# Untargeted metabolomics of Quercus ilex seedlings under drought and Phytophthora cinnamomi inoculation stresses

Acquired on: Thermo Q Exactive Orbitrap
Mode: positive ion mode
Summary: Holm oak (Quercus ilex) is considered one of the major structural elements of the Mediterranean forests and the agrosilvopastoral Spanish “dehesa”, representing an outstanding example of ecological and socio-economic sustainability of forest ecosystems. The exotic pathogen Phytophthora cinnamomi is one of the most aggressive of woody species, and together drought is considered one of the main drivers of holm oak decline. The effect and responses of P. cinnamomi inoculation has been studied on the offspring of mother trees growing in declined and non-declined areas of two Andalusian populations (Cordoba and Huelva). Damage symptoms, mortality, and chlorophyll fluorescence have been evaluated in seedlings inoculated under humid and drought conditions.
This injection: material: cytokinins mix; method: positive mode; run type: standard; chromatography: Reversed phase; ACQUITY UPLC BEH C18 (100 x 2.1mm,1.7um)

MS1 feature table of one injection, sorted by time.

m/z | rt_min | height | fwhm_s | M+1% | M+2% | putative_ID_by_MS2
353.2659 | 9.92 | 1.7e6 | 5 | - | - |
360.3623 | 9.93 | 3.6e7 | 4 | 27 | 4 | C25H46N+
84.9595 | 9.93 | 2.0e7 | 4 | - | - |
394.3287 | 9.96 | 1.7e6 | 3 | - | - |
591.2712 | 10.00 | 8.7e6 | 6 | 39 | 9 |
397.2921 | 10.00 | 7.6e6 | 3 | 23 | - |
249.1822 | 10.01 | 2.0e6 | 3 | - | - |
84.9595 | 10.03 | 1.9e7 | 9 | - | - |
725.3656 | 10.03 | 1.5e6 | 3 | - | - |
307.2241 | 10.08 | 1.6e6 | 5 | - | - |
312.3622 | 10.12 | 4.6e6 | 3 | 25 | - |
321.2397 | 10.12 | 2.1e6 | 4 | 18 | - |
84.9596 | 10.13 | 2.2e7 | 3 | - | - |
87.0803 | 10.15 | 2.4e7 | 19 | - | - | C5H11O+
270.3153 | 10.19 | 3.5e6 | 3 | - | - | C18H40N+
323.2555 | 10.20 | 5.6e6 | 3 | 20 | - |
283.2631 | 10.20 | 1.9e6 | 4 | 24 | - |
250.2139 | 10.21 | 4.5e6 | 4 | - | - |
430.3887 | 10.21 | 3.6e6 | 3 | - | - | C25H52NO4+
228.2320 | 10.21 | 3.0e6 | 4 | - | - |
739.3812 | 10.21 | 2.7e6 | 3 | 57 | - |
388.3937 | 10.23 | 1.0e8 | 3 | 30 | 4 | C27H50N+
84.9595 | 10.24 | 2.1e7 | 2 | - | - |
87.0803 | 10.25 | 2.6e7 | 7 | - | - | C5H11O+
297.2398 | 10.27 | 2.9e6 | 4 | 17 | - |
371.1624 | 10.28 | 1.9e6 | 14 | 19 | - |
263.1978 | 10.28 | 1.5e6 | 5 | - | - |
385.2920 | 10.29 | 7.9e6 | 5 | 23 | - |
341.2659 | 10.29 | 6.8e6 | 5 | 21 | - |
380.3367 | 10.29 | 1.5e6 | 4 | - | - |
429.3182 | 10.31 | 7.8e6 | 5 | 25 | - |
473.3444 | 10.31 | 5.4e6 | 4 | 27 | - |
517.3707 | 10.31 | 3.4e6 | 5 | 31 | - |
512.4153 | 10.31 | 2.0e6 | 4 | - | - |
468.3890 | 10.31 | 1.9e6 | 4 | - | - |
424.3628 | 10.31 | 1.5e6 | 6 | 23 | - |
561.3969 | 10.32 | 1.9e6 | 5 | 31 | - |
84.9595 | 10.33 | 2.1e7 | 7 | - | - |
276.2296 | 10.33 | 6.2e6 | 3 | - | - |
254.2476 | 10.33 | 2.7e6 | 3 | - | - | C16H32NO+
313.1772 | 10.36 | 5.3e6 | 2 | - | - |
333.2397 | 10.36 | 3.7e6 | 6 | 19 | - |
277.2136 | 10.36 | 1.6e6 | 3 | - | - |
325.2347 | 10.37 | 4.4e6 | 3 | - | - |
253.2136 | 10.39 | 6.9e6 | 3 | - | - |
367.2816 | 10.39 | 3.5e6 | 5 | 24 | - |
374.3026 | 10.40 | 4.5e6 | 3 | 23 | - |
376.3183 | 10.40 | 3.8e6 | 3 | 24 | - |
337.2347 | 10.41 | 2.3e7 | 3 | 19 | - |
84.9595 | 10.41 | 2.1e7 | 3 | - | - |
297.2399 | 10.41 | 1.8e7 | 3 | 18 | - |
315.2527 | 10.41 | 4.2e6 | 2 | 20 | - | Dibutyl sebacate, C18H34O4 [M+H]+
335.2553 | 10.41 | 3.5e6 | 4 | 20 | - |
341.2660 | 10.43 | 8.9e6 | 3 | 18 | - |
385.2920 | 10.43 | 4.6e6 | 3 | - | - |
429.3182 | 10.43 | 2.8e6 | 3 | - | - |
473.3445 | 10.43 | 1.7e6 | 4 | - | - |
87.0803 | 10.44 | 3.7e7 | 10 | - | - | C5H11O+
90.9765 | 10.45 | 1.0e7 | 35 | - | - |
357.2033 | 10.45 | 4.9e6 | 4 | 22 | - |
267.2292 | 10.45 | 1.7e6 | 5 | 13 | - |
309.2398 | 10.45 | 1.6e6 | 3 | - | - |
351.2503 | 10.47 | 1.7e6 | 6 | - | - |
302.2452 | 10.48 | 6.9e6 | 3 | - | - |
280.2633 | 10.48 | 2.2e6 | 2 | - | - |
311.2554 | 10.49 | 7.5e6 | 5 | 19 | - |
399.3077 | 10.51 | 2.0e7 | 4 | 23 | 3 |
443.3338 | 10.51 | 1.9e7 | 5 | 27 | 4 |
355.2815 | 10.51 | 1.8e7 | 4 | 20 | 3 |
487.3600 | 10.51 | 1.1e7 | 5 | 29 | 5 |
90.9765 | 10.51 | 1.0e7 | 3 | - | - |
531.3863 | 10.51 | 5.8e6 | 5 | 27 | 5 |
575.4123 | 10.51 | 3.2e6 | 6 | 34 | - |
277.2136 | 10.51 | 2.8e6 | 3 | - | - |
394.3523 | 10.51 | 2.7e6 | 5 | 25 | - |
482.4047 | 10.51 | 2.7e6 | 5 | 29 | - |
438.3785 | 10.51 | 2.3e6 | 5 | 24 | - |
619.4385 | 10.51 | 1.5e6 | 6 | 33 | - |
377.3256 | 10.51 | 1.5e6 | 5 | 21 | - |
526.4308 | 10.52 | 2.3e6 | 5 | 30 | - |
337.2711 | 10.55 | 3.7e8 | 3 | 20 | 2 |
297.2788 | 10.55 | 9.5e7 | 3 | 20 | 2 |
353.2449 | 10.55 | 1.2e7 | 3 | 22 | 7 |
399.2413 | 10.55 | 8.9e6 | 3 | 24 | - |
315.2891 | 10.55 | 5.1e6 | 3 | - | - | C19H39O3+
405.2583 | 10.55 | 5.1e6 | 3 | 26 | - |
651.5527 | 10.55 | 4.6e6 | 3 | - | - |
265.2524 | 10.55 | 3.7e6 | 3 | 19 | - |
360.3468 | 10.55 | 2.2e6 | 3 | - | - |
79.0752 | 10.55 | 2.1e6 | 76 | - | - |
615.4227 | 10.55 | 2.1e6 | 3 | 39 | - |
346.3312 | 10.55 | 1.6e6 | 3 | - | - |
332.3155 | 10.55 | 1.5e6 | 3 | - | - |
90.9765 | 10.56 | 1.1e7 | 3 | - | - |
87.0803 | 10.57 | 4.3e7 | 9 | - | - | C5H11O+
377.2659 | 10.60 | 1.6e6 | 3 | - | - |
322.2713 | 10.63 | 1.8e6 | 2 | - | - |
278.2452 | 10.65 | 1.4e7 | 3 | 17 | - |
256.2632 | 10.65 | 7.6e6 | 3 | - | - | Palmitamide, C16H33NO [M+H]+
325.2709 | 10.69 | 4.5e6 | 5 | 23 | - |
545.4017 | 10.69 | 2.0e6 | 5 | 29 | - |
369.2971 | 10.71 | 9.7e6 | 5 | 21 | - |
413.3232 | 10.71 | 9.3e6 | 5 | 25 | - |
457.3493 | 10.71 | 7.2e6 | 5 | 25 | - |
501.3755 | 10.71 | 3.8e6 | 6 | 29 | - |
304.2609 | 10.73 | 5.7e7 | 3 | 20 | - |
282.2789 | 10.73 | 2.2e7 | 3 | 18 | - |
84.9595 | 10.73 | 2.1e7 | 12 | - | - |
320.2347 | 10.73 | 3.5e6 | 3 | - | - |
361.2344 | 10.73 | 2.5e6 | 3 | - | - |
249.1846 | 10.73 | 1.9e6 | 3 | - | - |
353.2659 | 10.77 | 2.0e7 | 3 | 19 | - |
466.5341 | 10.77 | 2.2e6 | 3 | - | - |
87.0803 | 10.80 | 4.6e7 | 4 | - | - | C5H11O+
319.1942 | 10.80 | 1.5e6 | 2 | - | - |
379.2814 | 10.82 | 1.0e7 | 3 | 23 | - |
325.2710 | 10.82 | 3.0e6 | 3 | - | - |
369.2972 | 10.82 | 2.7e6 | 4 | - | - |
84.9595 | 10.86 | 2.2e7 | 6 | - | - |
185.0418 | 10.86 | 2.8e6 | 438 | 8 | - |
87.0803 | 10.89 | 5.6e7 | 6 | - | - | C5H11O+
494.5653 | 10.90 | 1.1e7 | 3 | 39 | - | C34H72N+
508.5812 | 10.96 | 1.5e6 | 3 | - | - |
647.5692 | 10.97 | 2.7e7 | 3 | 40 | 10 |
327.2204 | 10.97 | 2.9e6 | 2 | - | - |
625.5873 | 10.97 | 2.2e6 | 2 | - | - |
525.3756 | 10.97 | 1.4e6 | 3 | - | - |
350.3026 | 10.98 | 2.5e6 | 3 | - | - |
481.3494 | 10.98 | 2.3e6 | 3 | - | - |
437.3233 | 10.98 | 2.1e6 | 3 | - | - |
306.2765 | 10.99 | 3.7e6 | 2 | - | - |
284.2946 | 10.99 | 1.7e6 | 4 | - | - |
84.9595 | 11.01 | 2.3e7 | 12 | - | - |
87.0804 | 11.02 | 6.6e7 | 4 | - | - | C5H11O+
522.5969 | 11.02 | 3.4e7 | 3 | 40 | 8 |
353.2359 | 11.02 | 2.3e6 | 2 | - | - |
321.2098 | 11.02 | 1.8e6 | 2 | - | - |
367.2155 | 11.02 | 1.7e6 | 2 | - | - |
413.2661 | 11.03 | 7.8e7 | 3 | 26 | 4 |
391.2839 | 11.03 | 1.2e7 | 3 | 26 | - |
429.2397 | 11.03 | 5.9e6 | 3 | 27 | - |
149.0230 | 11.03 | 4.1e6 | 62 | - | - |
450.3574 | 11.03 | 2.3e6 | 2 | - | - |
393.2972 | 11.06 | 1.9e7 | 3 | 23 | - |
371.3151 | 11.06 | 1.6e6 | 3 | - | - |
90.9765 | 11.07 | 1.8e7 | 34 | - | - |
536.6122 | 11.07 | 1.6e6 | 4 | - | - |
87.0803 | 11.09 | 6.8e7 | 6 | - | - | C5H11O+
381.2971 | 11.09 | 5.4e6 | 3 | - | - |
481.2837 | 11.11 | 2.2e6 | 2 | - | - |
550.6280 | 11.13 | 3.4e7 | 3 | 43 | 8 |
125.9861 | 11.15 | 1.1e7 | 98 | - | - |
679.5476 | 11.18 | 4.4e6 | 3 | 39 | - |
87.0803 | 11.21 | 6.3e7 | 12 | - | - | C5H11O+
84.9595 | 11.22 | 2.4e7 | 6 | - | - |
441.2971 | 11.30 | 2.9e7 | 8 | 27 | 5 |
90.9765 | 11.30 | 2.3e7 | 6 | - | - |
457.2709 | 11.30 | 2.5e6 | 8 | 30 | - |
84.9595 | 11.32 | 2.6e7 | 4 | - | - |
360.3233 | 11.32 | 1.1e7 | 3 | - | - |
419.3151 | 11.32 | 3.3e6 | 8 | 32 | - | C26H43O4+
455.3127 | 11.36 | 2.8e6 | 7 | 26 | - |
87.0803 | 11.38 | 6.9e7 | 11 | - | - | C5H11O+
84.9595 | 11.38 | 2.7e7 | 6 | - | - |
90.9765 | 11.46 | 2.4e7 | 12 | - | - |
187.0575 | 11.46 | 8.1e6 | 215 | - | - |
430.9132 | 11.46 | 2.0e6 | 118 | - | - |
84.9595 | 11.49 | 2.8e7 | 6 | - | - |
603.5430 | 11.53 | 1.5e6 | 3 | - | - |
116.9816 | 11.53 | 1.5e6 | 30 | - | - |
87.0803 | 11.55 | 7.2e7 | 8 | - | - | C5H11O+
469.3283 | 11.55 | 9.5e6 | 4 | 32 | - |
447.3449 | 11.55 | 1.7e6 | 6 | 27 | - |
362.3389 | 11.59 | 1.6e6 | 2 | - | - |
133.0344 | 11.60 | 7.6e7 | 51 | - | - |
149.0183 | 11.60 | 1.5e6 | 51 | - | - |
441.3332 | 11.61 | 2.8e6 | 3 | - | - |
116.9901 | 11.68 | 1.5e6 | 15 | - | - |
149.0070 | 11.69 | 1.5e6 | 39 | - | - |
116.9822 | 11.69 | 1.5e6 | 6 | - | - |
203.0524 | 11.70 | 7.9e6 | 157 | - | - |
376.3546 | 11.74 | 1.4e6 | 2 | - | - |
87.0804 | 11.78 | 6.6e7 | 4 | - | - |
90.9765 | 11.78 | 2.7e7 | 11 | - | - |
631.5742 | 11.81 | 7.5e6 | 3 | 44 | - |
87.0803 | 11.82 | 6.9e7 | 4 | - | - | C5H11O+
125.9861 | 11.83 | 1.3e7 | 43 | - | - |
116.9816 | 11.85 | 1.6e6 | 18 | - | - |
84.9595 | 11.86 | 3.1e7 | 13 | - | - |
116.9819 | 11.91 | 1.5e6 | 23 | - | - |
133.0344 | 11.98 | 9.2e7 | 24 | - | - |
84.9595 | 11.98 | 3.2e7 | 5 | - | - |
961.8030 | 12.03 | 5.3e6 | 4 | 59 | - |
569.3805 | 12.04 | 6.5e6 | 3 | - | - |
497.3960 | 12.07 | 4.4e7 | 3 | 33 | 6 |
513.3699 | 12.07 | 1.2e7 | 4 | 34 | - |
685.4349 | 12.07 | 8.4e6 | 3 | 42 | - |
492.4406 | 12.07 | 3.4e6 | 3 | - | - |
215.0523 | 12.07 | 2.7e6 | 163 | - | - |
722.5265 | 12.07 | 2.2e6 | 2 | - | - |
84.9595 | 12.11 | 3.2e7 | 8 | - | - |
87.0803 | 12.12 | 7.3e7 | 7 | - | - | C5H11O+
929.8245 | 12.12 | 3.0e6 | 3 | 57 | - |
288.9218 | 12.19 | 8.5e6 | 123 | - | - |
149.0057 | 12.20 | 1.6e6 | 127 | - | - |
87.0804 | 12.21 | 6.4e7 | 3 | - | - |
116.9818 | 12.21 | 1.6e6 | 23 | - | - |
281.0478 | 12.22 | 2.3e6 | 126 | - | - |
158.1537 | 12.22 | 2.0e6 | 150 | - | - |
197.0782 | 12.24 | 1.5e6 | 147 | - | - |
149.0065 | 12.28 | 1.8e6 | 23 | - | - |
133.0024 | 12.30 | 3.1e6 | 141 | - | - |
116.9901 | 12.30 | 1.5e6 | 12 | - | - |
226.9512 | 12.32 | 1.9e7 | 124 | - | - |
220.9343 | 12.32 | 1.0e7 | 124 | - | - |
356.9090 | 12.32 | 3.8e6 | 123 | 7 | - |
362.9259 | 12.32 | 2.8e6 | 120 | - | - |
424.8963 | 12.32 | 2.6e6 | 119 | - | - |
87.0804 | 12.33 | 5.7e7 | 5 | - | - | C5H11O+
217.1043 | 12.34 | 1.4e6 | 149 | - | - |
236.0713 | 12.35 | 2.1e6 | 206 | - | - |
90.9765 | 12.39 | 2.7e7 | 28 | - | - |
116.9902 | 12.41 | 1.4e6 | 16 | - | - |
84.9595 | 12.44 | 3.5e7 | 15 | - | - |
130.1589 | 12.44 | 1.8e6 | 156 | - | - |
87.0804 | 12.50 | 6.6e7 | 3 | - | - |
204.9568 | 12.50 | 1.5e6 | 110 | - | - |
90.9765 | 12.54 | 2.8e7 | 10 | - | - |
74.0963 | 12.56 | 1.7e7 | 145 | - | - |
122.0962 | 12.56 | 2.5e6 | 140 | - | - |
116.9820 | 12.56 | 1.6e6 | 29 | - | - |
116.1432 | 12.60 | 2.3e6 | 145 | - | - |
211.1302 | 12.60 | 1.5e6 | 151 | - | - |
116.9900 | 12.60 | 1.5e6 | 9 | - | - |
84.9595 | 12.61 | 3.4e7 | 9 | - | - |
101.0082 | 12.61 | 1.6e7 | 70 | - | - |
202.1128 | 12.64 | 1.5e7 | 115 | - | - |
149.0059 | 12.64 | 1.6e6 | 27 | - | - |
168.9955 | 12.66 | 1.8e6 | 91 | - | - |
362.8748 | 12.66 | 1.5e6 | 89 | - | - |
167.0582 | 12.68 | 4.7e6 | 96 | - | - |
174.0609 | 12.69 | 1.7e6 | 91 | - | - |
553.4588 | 12.70 | 8.9e7 | 4 | 39 | 8 |
569.4325 | 12.70 | 2.7e7 | 4 | 39 | 9 |
548.5031 | 12.70 | 1.1e7 | 4 | 36 | - | C35H66NO3+
151.0449 | 12.70 | 4.1e6 | 94 | - | - |
475.4141 | 12.70 | 2.5e6 | 4 | - | - |
560.5032 | 12.70 | 1.9e6 | 4 | - | - |
576.5345 | 12.70 | 1.8e6 | 4 | - | - |
562.5193 | 12.70 | 1.4e6 | 4 | - | - |
107.0490 | 12.70 | 1.4e6 | 3 | - | - |
116.9901 | 12.72 | 1.5e6 | 10 | - | - |
102.1276 | 12.76 | 9.3e6 | 145 | - | - |
88.1119 | 12.76 | 7.4e6 | 141 | - | - |
116.9817 | 12.76 | 1.6e6 | 33 | - | - |
201.1096 | 12.77 | 1.7e8 | 114 | - | - |
173.0782 | 12.77 | 5.6e6 | 159 | - | - |
163.0128 | 12.77 | 2.5e6 | 134 | - | - |
492.8837 | 12.77 | 1.6e6 | 121 | - | - |
133.0344 | 12.81 | 1.4e8 | 59 | - | - |
165.0606 | 12.81 | 2.8e7 | 96 | - | - |
158.9638 | 12.81 | 2.0e7 | 149 | 3 | - |
294.9386 | 12.81 | 4.7e6 | 131 | - | - |
120.9660 | 12.82 | 4.2e6 | 117 | - | - |
164.9298 | 12.83 | 1.2e7 | 92 | - | - |
300.9045 | 12.83 | 2.0e6 | 91 | - | - |
551.4430 | 12.83 | 1.7e6 | 4 | 47 | - |
142.9479 | 12.85 | 1.8e7 | 88 | 2 | - |
151.0813 | 12.85 | 2.8e6 | 92 | 15 | - |
232.9172 | 12.85 | 2.5e6 | 89 | - | - |
185.0057 | 12.85 | 1.7e6 | 94 | - | - |
202.1799 | 12.86 | 4.0e6 | 141 | - | - | 4-Hydroxy-1-(2-hydroxyethyl)-2,2,6,6-tetramethylpiperidine, C11H23NO2 [M+H]+
294.8877 | 12.86 | 1.9e6 | 92 | - | - |
87.0803 | 12.90 | 7.3e7 | 9 | - | - | C5H11O+
155.0676 | 12.90 | 1.4e7 | 60 | 7 | - |
129.0520 | 12.90 | 7.4e6 | 140 | 4 | - |
129.0300 | 12.90 | 2.0e6 | 92 | - | - |
141.0884 | 12.90 | 1.7e6 | 111 | - | - |
171.0989 | 12.90 | 1.6e6 | 106 | - | - |
262.9067 | 12.92 | 1.4e6 | 63 | - | - |
199.1303 | 12.94 | 1.7e6 | 81 | - | - |
84.9595 | 12.95 | 4.1e7 | 5 | - | - |
157.0833 | 12.95 | 3.4e6 | 128 | - | - |
185.1146 | 12.96 | 6.9e6 | 74 | 10 | - |
134.0377 | 12.96 | 4.5e6 | 96 | - | - |
139.0728 | 12.96 | 4.0e6 | 63 | - | - |
183.0989 | 12.98 | 4.7e6 | 64 | - | - |
110.0085 | 12.98 | 1.5e6 | 67 | - | - |
105.0395 | 12.99 | 5.1e6 | 97 | 14 | 15 |
166.0612 | 12.99 | 3.5e6 | 96 | - | - |
142.0348 | 13.00 | 1.2e7 | 100 | 13 | - |
137.0657 | 13.00 | 3.3e6 | 96 | - | - |
119.0188 | 13.00 | 3.1e6 | 95 | 17 | - |
418.8794 | 13.00 | 1.8e6 | 107 | - | - |
226.9001 | 13.00 | 1.8e6 | 77 | - | - |
101.0082 | 13.01 | 2.0e7 | 32 | 3 | - |
134.0352 | 13.01 | 1.7e7 | 97 | 10 | - |
102.0090 | 13.01 | 2.6e6 | 83 | - | - |
108.0806 | 13.01 | 2.0e6 | 143 | - | - |
87.0803 | 13.03 | 7.8e7 | 5 | - | - | C5H11O+
152.9469 | 13.03 | 7.5e6 | 122 | - | - |
119.0552 | 13.03 | 5.9e6 | 91 | 13 | - |
236.9445 | 13.03 | 4.3e6 | 80 | - | - |
204.9183 | 13.03 | 3.1e6 | 70 | - | - |
350.8923 | 13.03 | 2.6e6 | 95 | - | - |
161.0293 | 13.04 | 4.7e6 | 92 | - | - |
282.9047 | 13.04 | 3.4e6 | 28 | - | - |
149.0069 | 13.04 | 3.0e6 | 8 | - | - |
84.9595 | 13.05 | 9.6e7 | 8 | - | - |
135.0321 | 13.05 | 2.9e7 | 96 | - | - |
184.9731 | 13.05 | 6.3e6 | 117 | - | - |
278.9698 | 13.05 | 4.4e6 | 11 | - | - |
144.0324 | 13.05 | 1.9e6 | 102 | - | - |
338.2319 | 13.05 | 1.4e6 | 94 | - | - |
246.9435 | 13.06 | 1.1e7 | 10 | 6 | - |
116.9812 | 13.06 | 4.3e6 | 11 | - | - |
252.9604 | 13.06 | 2.0e6 | 68 | - | - |
314.9309 | 13.06 | 1.7e6 | 12 | - | - |
203.0588 | 13.08 | 4.2e6 | 14 | - | - |
214.9173 | 13.08 | 3.9e6 | 11 | - | - |
298.9150 | 13.08 | 3.4e6 | 11 | - | - |
171.0332 | 13.08 | 1.7e6 | 38 | - | - |
217.0381 | 13.08 | 1.7e6 | 10 | - | - |
157.0018 | 13.08 | 1.5e6 | 17 | - | - |
116.9857 | 13.09 | 5.7e8 | 16 | 2 | 1 |
134.9963 | 13.09 | 3.6e7 | 17 | 2 | - |
144.9807 | 13.09 | 1.6e7 | 16 | 5 | - |
263.0799 | 13.09 | 4.1e6 | 13 | 11 | - |
235.0850 | 13.09 | 2.7e6 | 15 | - | - |
88.9523 | 13.09 | 2.3e6 | 15 | - | - |
217.0745 | 13.09 | 1.9e6 | 13 | - | - |
118.9635 | 13.09 | 1.5e6 | 20 | - | - |
249.1007 | 13.09 | 1.5e6 | 14 | - | - |
149.0120 | 13.10 | 6.1e8 | 17 | 0 | 1 |
158.0123 | 13.10 | 4.5e7 | 16 | 4 | - |
181.0381 | 13.10 | 4.1e7 | 16 | 5 | 1 |
125.9861 | 13.10 | 3.4e7 | 15 | 4 | - |
177.0068 | 13.10 | 2.5e7 | 15 | 5 | - |
150.0153 | 13.10 | 2.1e7 | 17 | - | - |
317.1147 | 13.10 | 7.4e6 | 14 | - | - |
121.0170 | 13.10 | 6.7e6 | 17 | - | - |
143.9966 | 13.10 | 2.7e6 | 16 | - | - |
351.0989 | 13.10 | 2.4e6 | 14 | 21 | - |
162.0054 | 13.10 | 2.3e6 | 17 | - | - |
103.0065 | 13.11 | 3.0e7 | 16 | 3 | - |
166.9847 | 13.11 | 1.9e7 | 20 | 3 | 38 |
153.0048 | 13.11 | 1.5e7 | 17 | 4 | 5 |
167.0225 | 13.11 | 1.2e7 | 17 | 3 | - |
173.0285 | 13.11 | 1.1e7 | 73 | 5 | 8 |
70.9803 | 13.11 | 1.1e7 | 17 | - | - |
129.9796 | 13.11 | 8.5e6 | 22 | - | - |
177.9804 | 13.11 | 8.5e6 | 22 | 5 | - |
88.9908 | 13.11 | 5.3e6 | 17 | - | - |
141.9584 | 13.11 | 2.8e6 | 9 | - | - |
190.0384 | 13.11 | 2.5e6 | 13 | - | - |
199.0109 | 13.11 | 2.4e6 | 18 | - | - |
218.9939 | 13.11 | 1.7e6 | 18 | - | - |
209.0331 | 13.11 | 1.7e6 | 16 | - | - |
346.9571 | 13.11 | 1.7e6 | 14 | - | - |
195.0175 | 13.11 | 1.7e6 | 17 | - | - |
208.0112 | 13.11 | 1.4e6 | 18 | - | - |
120.9790 | 13.13 | 2.1e7 | 18 | 3 | 26 |
102.9701 | 13.13 | 6.2e6 | 16 | - | - |
162.9913 | 13.13 | 5.6e6 | 17 | - | - |
121.9870 | 13.13 | 5.2e6 | 22 | - | - |
272.9065 | 13.13 | 3.9e6 | 15 | 15 | - |
131.9750 | 13.13 | 3.2e6 | 21 | - | - |
163.0274 | 13.13 | 2.6e6 | 23 | - | - |
131.0014 | 13.13 | 2.1e6 | 16 | - | - |
145.9542 | 13.13 | 1.9e6 | 28 | - | - |
127.9639 | 13.13 | 1.4e6 | 24 | - | - |
84.9595 | 13.14 | 9.6e7 | 7 | - | - |
149.0023 | 13.14 | 5.5e6 | 6 | - | - |
100.0755 | 13.14 | 5.3e6 | 21 | - | - |
141.0500 | 13.14 | 4.7e6 | 10 | - | - |
115.0753 | 13.14 | 4.6e6 | 24 | - | - |
144.1017 | 13.14 | 3.2e6 | 32 | - | - |
191.0225 | 13.14 | 2.8e6 | 15 | - | - |
250.9920 | 13.14 | 2.8e6 | 10 | - | - |
217.0833 | 13.14 | 2.5e6 | 10 | - | - |
116.1069 | 13.14 | 2.3e6 | 116 | - | - |
147.1014 | 13.14 | 2.0e6 | 24 | - | - |
127.0344 | 13.14 | 1.9e6 | 10 | - | - |
353.2449 | 13.14 | 1.8e6 | 10 | 34 | - |
141.0309 | 13.14 | 1.7e6 | 17 | - | - |
186.9808 | 13.14 | 1.6e6 | 15 | - | - |
130.9651 | 13.14 | 1.5e6 | 12 | - | - |
136.9539 | 13.14 | 1.5e6 | 25 | - | - |
270.9101 | 13.15 | 6.2e6 | 8 | - | - |
116.9818 | 13.15 | 3.8e6 | 12 | - | - |
111.0204 | 13.15 | 2.7e6 | 16 | - | - |
136.9308 | 13.15 | 2.4e6 | 16 | - | - |
87.0803 | 13.16 | 8.3e7 | 9 | 7 | - | C5H11O+
175.9850 | 13.16 | 2.1e7 | 26 | 5 | - |
155.0291 | 13.16 | 4.4e6 | 10 | - | - |
302.9364 | 13.16 | 3.3e6 | 8 | - | - |
135.0231 | 13.16 | 3.3e6 | 7 | - | - |
184.9853 | 13.16 | 3.3e6 | 28 | - | - |
304.9328 | 13.16 | 2.2e6 | 14 | - | - |
274.9059 | 13.16 | 2.2e6 | 10 | - | - |
